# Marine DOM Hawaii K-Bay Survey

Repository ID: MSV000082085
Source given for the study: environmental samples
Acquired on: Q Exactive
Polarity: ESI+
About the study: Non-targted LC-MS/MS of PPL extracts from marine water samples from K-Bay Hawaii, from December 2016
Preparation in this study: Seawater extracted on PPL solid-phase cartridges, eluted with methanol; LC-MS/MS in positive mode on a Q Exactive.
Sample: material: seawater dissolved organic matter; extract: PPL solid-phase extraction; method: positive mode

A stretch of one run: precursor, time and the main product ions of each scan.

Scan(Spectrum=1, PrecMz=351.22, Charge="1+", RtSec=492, m_z=[351.217,335.186,333.207,333.169,317.174,315.196,315.158,301.180,289.179,287.201,287.165,283.169,273.185,273.149,271.170,245.153,231.138,217.123,185.133,171.117,163.076,157.101,149.096,145.101,141.055,125.060,123.081,121.101,119.086,109.102,107.085,105.070,101.060,95.086,93.070,81.070], i=[100.0,74.2,72.1,38.6,77.3,63.6,42.7,64.5,39.6,57.0,42.9,43.5,40.5,39.2,45.7,41.7,39.6,46.3,46.7,63.7,39.4,52.3,39.9,47.6,57.0,38.5,47.4,40.4,72.2,55.5,44.2,45.4,57.4,76.3,52.3,43.9])

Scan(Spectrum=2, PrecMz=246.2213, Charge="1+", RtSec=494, m_z=[246.222,229.123,215.070,206.190,205.123,201.127,187.148,187.112,187.075,173.132,173.096,165.114,160.113,159.117,159.080,148.087,145.101,124.087,119.085,112.076,107.085,95.086], i=[100.0,1.9,0.6,21.6,0.6,1.3,0.7,1.8,0.9,0.9,0.9,0.7,0.8,1.3,0.8,1.1,1.2,27.2,0.7,0.9,0.6,0.7])

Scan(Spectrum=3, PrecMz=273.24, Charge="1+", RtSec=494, m_z=[273.241,255.139,232.928,213.128,189.164,188.107,171.117,161.096,157.102,147.117,133.101,121.101,119.086,111.044,107.085,95.086,93.070,81.070], i=[100.0,1.4,0.7,0.7,1.2,1.5,0.9,0.9,0.7,0.9,0.8,0.8,0.7,0.8,0.8,1.1,0.8,0.9])

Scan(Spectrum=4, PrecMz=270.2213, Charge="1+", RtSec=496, m_z=[270.221,248.124,177.091,149.096], i=[100.0,1.8,0.7,0.6])

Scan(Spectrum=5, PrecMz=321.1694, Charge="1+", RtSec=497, m_z=[321.168,305.173,304.202,303.194,303.158,289.142,287.164,277.143,275.164,261.149,259.169,243.137,229.122,201.090,191.107,187.112,183.117,173.133,173.096,171.117,161.133,159.117,157.101,155.070,149.096,145.101,133.101,131.085,123.080,119.085,109.101,107.086,105.070,95.086,93.070,81.070], i=[100.0,20.6,13.9,11.9,21.3,12.2,24.7,11.6,13.5,20.1,12.8,14.7,14.1,12.0,11.5,33.2,12.7,13.6,12.2,16.1,12.5,15.9,15.5,11.4,15.6,13.7,13.9,17.3,13.6,16.4,12.7,21.9,14.4,15.8,14.0,16.0])

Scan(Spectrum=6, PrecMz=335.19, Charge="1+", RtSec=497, m_z=[319.191,319.153,318.217,317.175,303.158,303.121,301.179,295.132,289.179,271.169,259.133,257.154,215.143,189.091,185.132,173.132,173.096,171.117,159.117,151.075,149.096,147.117,147.080,145.101,135.080,133.101,131.085,123.081,121.101,119.085,109.065,107.085,97.065,95.086,93.070,81.070], i=[53.2,38.2,32.3,65.6,44.7,30.8,38.6,100.0,35.4,41.8,38.0,37.2,36.8,33.4,34.2,33.2,32.4,42.1,47.1,31.3,39.0,34.1,35.7,46.2,35.2,47.2,30.6,35.2,40.1,39.7,31.0,45.1,34.7,39.4,38.5,42.1])

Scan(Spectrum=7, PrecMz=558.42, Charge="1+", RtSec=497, m_z=[448.353,447.345,291.217,233.175,176.137,175.133,161.096,133.102,123.081,121.101,119.086,118.094,117.091,115.075,112.112,111.044,109.101,109.065,107.086,101.096,99.081,97.065,95.085,87.044], i=[2.2,10.8,2.4,14.3,5.4,37.7,2.2,2.9,2.8,3.0,2.0,5.6,100.0,10.8,2.7,2.0,2.8,2.6,2.1,5.2,3.2,2.9,2.5,2.5])

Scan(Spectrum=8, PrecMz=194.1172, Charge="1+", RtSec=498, m_z=[194.117,177.127,177.091,163.076,159.117,153.127,153.091,149.132,149.096,139.075,139.039,137.096,136.047,135.117,135.080,135.044,131.085,121.101,121.065,119.086,111.080,109.959,107.086,107.049,95.085,95.049,93.070,91.054,89.060,81.070,79.054], i=[100.0,2.5,1.8,3.1,1.4,1.3,1.5,2.3,2.7,1.3,1.8,1.9,5.8,6.0,4.9,57.4,1.2,5.6,2.3,1.7,1.4,1.3,5.3,5.0,2.1,1.3,3.1,1.4,1.5,2.2,2.0])

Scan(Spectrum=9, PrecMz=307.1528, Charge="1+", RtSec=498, m_z=[307.152,291.160,290.186,289.179,275.126,273.149,271.169,266.174,261.185,261.148,247.133,245.154,231.138,229.123,203.106,187.111,185.132,163.112,159.117,159.080,147.117,147.080,145.101,135.080,133.102,123.081,121.101,119.086,113.059,109.101,109.065,107.086,105.070,95.086,93.070,81.070], i=[100.0,55.0,33.2,48.3,24.0,28.2,32.5,48.7,25.0,22.8,35.3,30.5,29.1,22.5,23.3,28.1,22.7,25.2,27.8,21.6,23.1,26.1,41.5,30.2,42.4,22.3,35.2,47.1,22.9,22.2,30.2,39.3,26.4,30.4,37.4,23.0])

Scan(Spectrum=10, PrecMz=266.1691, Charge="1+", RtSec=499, m_z=[266.171,249.149,235.133,235.096,231.138,221.153,209.118,207.137,207.101,203.143,193.122,189.128,189.092,179.107,179.070,175.112,161.133,161.097,151.075,149.096,147.117,139.075,135.080,133.101,123.081,121.101,119.085,111.081,109.101,109.065,107.086,105.070,97.065,95.086,87.044,81.070], i=[100.0,2.9,2.4,1.5,2.3,1.8,1.5,2.1,3.1,1.2,1.1,1.5,2.3,1.2,1.3,1.6,1.0,1.4,1.3,1.1,1.7,1.5,1.0,2.1,1.3,1.5,2.1,1.0,1.5,1.4,1.7,1.5,1.3,1.2,1.0,1.5])

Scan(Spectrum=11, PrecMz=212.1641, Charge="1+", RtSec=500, m_z=[212.164,195.136,194.154,184.169,177.128,172.170,167.163,167.143,166.159,159.117,156.102,150.136,149.133,145.043,139.075,135.117,129.048,125.132,121.101,114.092,111.080,109.101,107.086,100.075,97.101,97.065,96.081,95.086,94.065,93.070,88.953,88.076,86.060,83.086,81.070,79.054], i=[100.0,8.2,5.0,15.8,7.4,6.2,11.7,20.5,72.3,9.5,8.7,10.2,56.2,10.6,6.1,12.8,6.7,5.1,18.7,9.4,15.8,14.3,30.5,8.1,7.6,13.7,5.1,16.2,96.8,30.3,10.5,7.9,5.1,33.4,28.7,7.2])

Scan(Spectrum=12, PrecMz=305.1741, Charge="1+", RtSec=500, m_z=[305.171,289.142,287.198,287.162,261.183,259.168,245.152,245.116,231.136,229.122,227.142,199.147,199.110,185.132,173.132,173.095,171.116,171.080,159.117,159.080,157.102,145.100,133.101,131.085,127.075,123.080,121.101,119.086,113.059,111.044,109.101,107.085,105.070,95.085,93.070,81.070], i=[85.9,12.2,16.7,29.2,17.3,20.5,16.0,12.4,11.1,23.4,14.7,12.1,14.8,16.5,13.9,11.8,18.0,14.2,21.5,16.8,21.6,15.9,17.1,15.8,16.7,12.8,12.8,25.7,13.1,100.0,12.5,15.4,15.8,14.3,11.4,11.1])
